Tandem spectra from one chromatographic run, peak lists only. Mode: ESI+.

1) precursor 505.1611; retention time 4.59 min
+++ (15-50%) | 350.263 360.143 394.852 479.913 503.518 425.382 276.800 404.164 500.722 359.309 502.607
++++ (>50%) | 136.912 342.894 374.866 440.998 494.873 394.943 428.491 448.983 503.330 274.909 411.100 374.951 229.751 328.920

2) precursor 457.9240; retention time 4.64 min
++ (4-15%) | 323.983
+++ (15-50%) | 170.910 440.071 372.908 174.065 170.057 196.084 278.920 306.124 339.983 441.071 228.105 199.049 186.100 229.109 273.137 184.072 212.074 215.096 172.077 198.053 213.077 252.137 455.217 242.110 384.980 240.110 296.157 313.103
++++ (>50%) | 214.083 200.072

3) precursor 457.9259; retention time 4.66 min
++ (4-15%) | 377.886 196.025
+++ (15-50%) | 182.948 228.103 174.054 215.087 139.832 200.067 184.986 201.087 262.100 213.080 270.934 210.087 242.117 95.107 186.049 186.089 331.206 116.152 250.171 295.185 263.132 331.753 172.109 224.914 441.063 340.969 339.974 371.042 228.146
++++ (>50%) | 214.085 198.048 440.076

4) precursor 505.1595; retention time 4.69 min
++ (4-15%) | 500.949 355.775 237.030
+++ (15-50%) | 443.036 450.152 218.972 333.121 199.091 327.878 468.691 165.049 201.932 352.812 232.122 243.101 259.288 308.877 239.038 420.842
++++ (>50%) | 503.316

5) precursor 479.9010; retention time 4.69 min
+ (<4%) | 177.046
+++ (15-50%) | 251.189 219.066 477.270 131.050 289.160 115.088 181.025 372.270 328.098 370.065 251.101 355.017 240.937 370.831 256.150 435.212
++++ (>50%) | 250.174

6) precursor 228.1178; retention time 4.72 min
++ (4-15%) | 109.100 126.891
+++ (15-50%) | 156.079 164.983 156.978 167.088 210.130 153.075 124.111 136.947 185.102 131.084 183.099
++++ (>50%) | 95.084

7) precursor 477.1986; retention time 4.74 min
+ (<4%) | 279.259
++ (4-15%) | 249.077 251.181 163.832 167.052 408.155 275.232 109.054 283.053 337.165 271.849 222.909 258.087 209.076 291.204 203.062 273.884 475.255 436.791 475.320 251.215 348.876
++++ (>50%) | 250.177

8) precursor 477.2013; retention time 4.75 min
++ (4-15%) | 429.060 311.106 451.851 230.811 252.127 323.124 140.867 180.135 252.048 294.003 355.250 158.809 306.901 420.185 253.010 250.269 251.073 250.754 366.068 294.901
+++ (15-50%) | 251.180 213.220 249.115 172.033 289.285 168.085 349.426 440.296
++++ (>50%) | 250.178

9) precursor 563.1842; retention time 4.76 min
++ (4-15%) | 326.877
+++ (15-50%) | 463.865 276.184 453.249
++++ (>50%) | 250.177 338.153 344.891 306.086 337.140 520.505 547.435 400.225 462.850 549.196 361.906 368.902 427.281 311.120 343.720 156.005 463.364 345.190 444.508 256.887 304.896 210.965 261.111 515.536

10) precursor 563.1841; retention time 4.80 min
+++ (15-50%) | 450.870 560.930
++++ (>50%) | 250.179 340.143 529.181 148.013 460.988 448.292 124.992 507.133 337.106 460.659 561.111 387.455 388.937 507.733 146.090 334.907 339.314 466.479 488.184 387.212 452.537 491.757 411.131 416.240 440.450 479.141 487.331 230.923 423.024 554.240 229.754 269.785 395.041 457.789

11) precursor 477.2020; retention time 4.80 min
++ (4-15%) | 416.009 353.403 380.385 238.171 475.245 247.183 251.175 301.994 155.962 185.100 252.846 338.998 362.989 313.078 234.844 251.006 184.123 261.105 428.499 251.824 253.032
+++ (15-50%) | 338.899 123.964 236.111 272.926 348.879 411.721 300.132
++++ (>50%) | 250.177

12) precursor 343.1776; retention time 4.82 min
+ (<4%) | 184.864 209.133
++ (4-15%) | 171.118 183.174 146.877 109.102 180.857 273.172 141.004 192.014 284.089 276.154 197.150 169.132 122.973 242.246
+++ (15-50%) | 241.236
++++ (>50%) | 240.230

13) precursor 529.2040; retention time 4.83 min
++ (4-15%) | 250.176 258.126 367.325 487.323
+++ (15-50%) | 483.392 112.954 265.241 319.094 278.933 263.144 140.138 342.260 455.208 215.069 227.119 210.113 221.098 368.142 381.963 452.278 258.894 349.102 482.384
++++ (>50%) | 220.097

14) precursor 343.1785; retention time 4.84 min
++ (4-15%) | 183.171 221.877 341.407 246.108 177.962 204.804 239.029 298.308 241.123 232.905
+++ (15-50%) | 123.117 241.236 143.082 221.024 242.246 160.139 240.085
++++ (>50%) | 240.234

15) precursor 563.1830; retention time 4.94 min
+++ (15-50%) | 402.797 334.925 133.984 301.206 222.933 169.080 135.002 333.026 186.986 233.279 107.968 228.934 192.792 263.122 466.831 415.749 489.830 136.882 351.886 387.209 524.294 227.122 402.877 416.903 339.992 374.816 473.793 320.945 332.021 352.211 436.953 193.047 340.260 525.073 511.859
++++ (>50%) | 561.359

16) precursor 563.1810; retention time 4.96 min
++ (4-15%) | 513.373 128.955 422.082
+++ (15-50%) | 316.065 372.028 555.393 203.760 393.133 282.883 457.236 546.448 205.007 341.874 341.150 370.847 560.886 509.660
++++ (>50%) | 561.361 124.084 107.087 500.072 253.019

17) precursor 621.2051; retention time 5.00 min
+++ (15-50%) | 462.772 485.106 330.058 619.408 307.082 617.206 451.035 619.443 457.023 616.361
++++ (>50%) | 441.541 311.229 242.946 315.092 309.147 552.737 574.776 346.919 396.879 403.172 412.141 605.117 365.138 274.975 385.819 573.488 578.336 593.216 331.216 490.698 326.891 516.797 240.076 278.963 512.304

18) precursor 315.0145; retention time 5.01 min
+++ (15-50%) | 209.053 110.975 141.049 182.082 195.043 235.070 255.075 267.069 250.058 284.095 197.084 207.032 112.895 152.065 232.872 153.068 176.100 170.065 180.055 223.079 225.077 163.033 115.056 192.055 196.086 224.088 123.951 193.060 149.025 237.051 240.073 140.881 144.057
++++ (>50%) | 197.057 169.063 141.072

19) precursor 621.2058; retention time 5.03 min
++++ (>50%) | 189.978 155.069 509.179 541.750 306.097 402.849 586.353 311.166 512.156 450.376 602.355 618.810 272.108 376.004 531.019 389.244 399.345 539.561 349.192 332.221 487.485 616.579 505.212 307.087 401.867 497.054 139.068 309.325 337.110 458.842 131.068 140.079 463.064 470.550 505.351 223.070

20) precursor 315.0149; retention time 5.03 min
+++ (15-50%) | 165.071 152.066 251.076 240.076 97.070 197.125 166.081 180.059 139.985 153.073 189.946 254.087 154.067 184.056 185.054 272.147 145.052 159.190 194.837 116.062 158.922 155.084 185.097 209.073 224.082 110.094 101.003 193.077 195.040 195.087 300.122
++++ (>50%) | 169.064 168.054 115.051 197.058 141.070

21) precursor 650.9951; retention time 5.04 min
++ (4-15%) | 123.999
+++ (15-50%) | 385.976 487.200 343.222 565.126 293.065 306.084 423.676 173.915 415.985 307.093 291.068 324.105 263.067 419.773 508.887 338.112 648.765 444.990 367.867 351.136 296.150 502.108 567.300 647.433 355.121 591.240 337.746
++++ (>50%) | 337.107

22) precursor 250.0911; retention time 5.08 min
++ (4-15%) | 203.065 102.002 179.111
+++ (15-50%) | 167.073 97.990 150.045 120.001
++++ (>50%) | 196.062 178.047 115.961 148.045

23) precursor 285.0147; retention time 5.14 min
+++ (15-50%) | 182.080 196.086 241.061 110.971 164.056 197.055 171.092 181.060 167.085 210.062 251.082 257.078 153.074 242.190 115.054 163.071 155.052 179.087 103.078 161.016 166.073 166.823 183.090 224.082 169.067 283.090 166.869 239.075 179.945 176.060 225.084
++++ (>50%) | 165.072 141.069 193.074 223.013 270.099

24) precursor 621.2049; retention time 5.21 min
++ (4-15%) | 382.259 319.959 472.984 612.001
+++ (15-50%) | 350.901 128.951 192.030 494.161 573.148 359.789 329.217 535.247 418.791 266.897 117.999 475.988 312.122 574.154 318.050 382.232 576.171 390.238 512.216 515.328 261.105 435.852 531.180 615.764 618.849 290.994 259.003 409.117 438.177 579.309 555.132
++++ (>50%) | 619.397

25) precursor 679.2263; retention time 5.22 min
+++ (15-50%) | 640.046 384.890 565.141 646.912 652.843 475.272 381.248 550.363 667.288 321.020 615.571
++++ (>50%) | 634.278 342.913 121.160 584.788 482.187 580.493 376.807 276.747 520.774 418.099 589.635 275.071 329.105 519.801 632.380 406.035 477.096 344.928 482.756 537.626 306.929

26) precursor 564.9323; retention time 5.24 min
+ (<4%) | 358.657
++ (4-15%) | 497.987 146.998 297.117 286.001 545.309 538.277
+++ (15-50%) | 436.964 260.928 202.971 300.913 350.979 483.307 563.297 348.869 422.174 227.038 560.363 437.978 562.362 422.939 497.308
++++ (>50%) | 563.372

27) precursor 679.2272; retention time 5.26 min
++++ (>50%) | 621.382 156.953 676.708 600.987 624.800 668.295 331.901 438.181 546.341 388.930 429.294 213.115 388.887 555.117 184.099 585.813 563.372 374.920 537.969 677.571 352.274 468.967 606.930 656.126 660.605 383.259 437.881 397.899 520.854 628.237 390.698 400.874 618.483 501.809

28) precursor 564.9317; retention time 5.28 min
++ (4-15%) | 430.702
+++ (15-50%) | 438.965 337.096 515.210 563.108 243.083 237.106 359.196 286.182 393.078 436.960 478.214 217.898 521.318 114.887 339.101 336.971 422.939
++++ (>50%) | 250.175 563.375 300.919 435.702 221.127 484.348 445.103 259.015

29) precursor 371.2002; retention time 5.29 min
++ (4-15%) | 226.007 290.939 355.160 193.085 312.941 166.078 193.199 257.024 286.940 369.300 116.017 289.285 185.981
+++ (15-50%) | 151.026 238.924 135.005 95.084 269.271 342.072 193.027
++++ (>50%) | 268.260

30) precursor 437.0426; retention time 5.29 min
++ (4-15%) | 208.061 241.296 418.692
+++ (15-50%) | 353.104 272.213 418.220 278.889 318.855 319.360 299.877 322.073 258.285 416.427
++++ (>50%) | 281.979 303.121 351.206

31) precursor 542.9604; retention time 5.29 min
+++ (15-50%) | 259.050 368.451 233.869 435.224
++++ (>50%) | 518.196 406.227 336.073 107.972 331.213 322.066 290.827 211.830 272.012 308.035 424.483 183.107 276.055 480.850 225.158 340.047 434.203 400.009 323.059 349.217 445.275 277.045 290.220 291.067 377.971 389.189 195.086 500.174 402.214 309.038 209.096 169.070

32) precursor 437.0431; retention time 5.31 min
++ (4-15%) | 296.341 224.094
+++ (15-50%) | 244.071 119.098 194.102 196.042 280.904 313.230 156.948 409.113 135.171 184.907 304.125 341.248 350.871 264.913 360.245 400.010 213.107 189.036 378.071
++++ (>50%) | 303.118 102.068

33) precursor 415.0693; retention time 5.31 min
+ (<4%) | 119.944
++ (4-15%) | 107.968 140.959 298.862 413.269 292.139 389.444 240.909 105.072 372.124 185.008 363.073 386.195 136.949 271.212 199.007
+++ (15-50%) | 120.088 135.083 107.089 208.912 108.087 242.134 391.131
++++ (>50%) | 119.088

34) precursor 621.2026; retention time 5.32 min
++ (4-15%) | 458.143 591.177 194.157 377.754
+++ (15-50%) | 619.414 261.781 609.836 444.180 487.872 132.989 166.977 537.385 556.881 619.493 438.731 573.128 456.832 507.057 322.838 591.119 387.851 565.126 566.111 486.896 446.006
++++ (>50%) | 437.197 438.199

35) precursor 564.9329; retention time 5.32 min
++ (4-15%) | 156.946 241.854 322.691 540.504 557.511
+++ (15-50%) | 175.973 436.984 408.835 247.077 563.382 383.917 438.179 329.986 349.898 436.375 291.972 387.060 437.960 452.063 471.963 520.995 286.846 514.898 230.016 392.932 513.801
++++ (>50%) | 437.187 563.376 355.014

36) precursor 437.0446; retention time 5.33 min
+++ (15-50%) | 393.126 435.107 304.121 378.865
++++ (>50%) | 303.140 351.165 286.145 216.912 303.112 119.085 349.199 114.065 303.174 161.158 120.088 312.797 232.802 243.104 266.240 173.016 253.095 376.139 314.016 97.056 341.697 380.781 434.244 119.018 271.107 324.216 355.115 373.157 155.957 217.223

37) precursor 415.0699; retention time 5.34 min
+ (<4%) | 133.061 118.894 219.915 103.056
++ (4-15%) | 117.070 135.081 115.055 99.102 119.135
+++ (15-50%) | 107.085 120.088
++++ (>50%) | 119.085

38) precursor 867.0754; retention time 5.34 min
++ (4-15%) | 455.168
+++ (15-50%) | 454.169
++++ (>50%) | 453.168

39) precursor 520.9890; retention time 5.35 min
++ (4-15%) | 395.967 320.913
+++ (15-50%) | 121.107 453.935 303.150 439.208 290.064 403.204 454.181 309.049 299.257 196.083 328.072 357.015 440.208 185.067 323.077 329.000 431.040 394.958 192.969 260.041 441.089 430.677
++++ (>50%) | 437.190 438.202

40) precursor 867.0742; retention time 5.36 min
+ (<4%) | 437.200 364.914
++ (4-15%) | 455.166
+++ (15-50%) | 454.169
++++ (>50%) | 453.167

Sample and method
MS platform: maXis
Sample: method: Bruker maXis qTOF, C18, positive ESI, data-dependent MS/MS; run type: standard; material: N-methyl-metacryloyl-lupinine; extract: methanol
Study: Pretwick Phytochemical Library (NIH)
Repository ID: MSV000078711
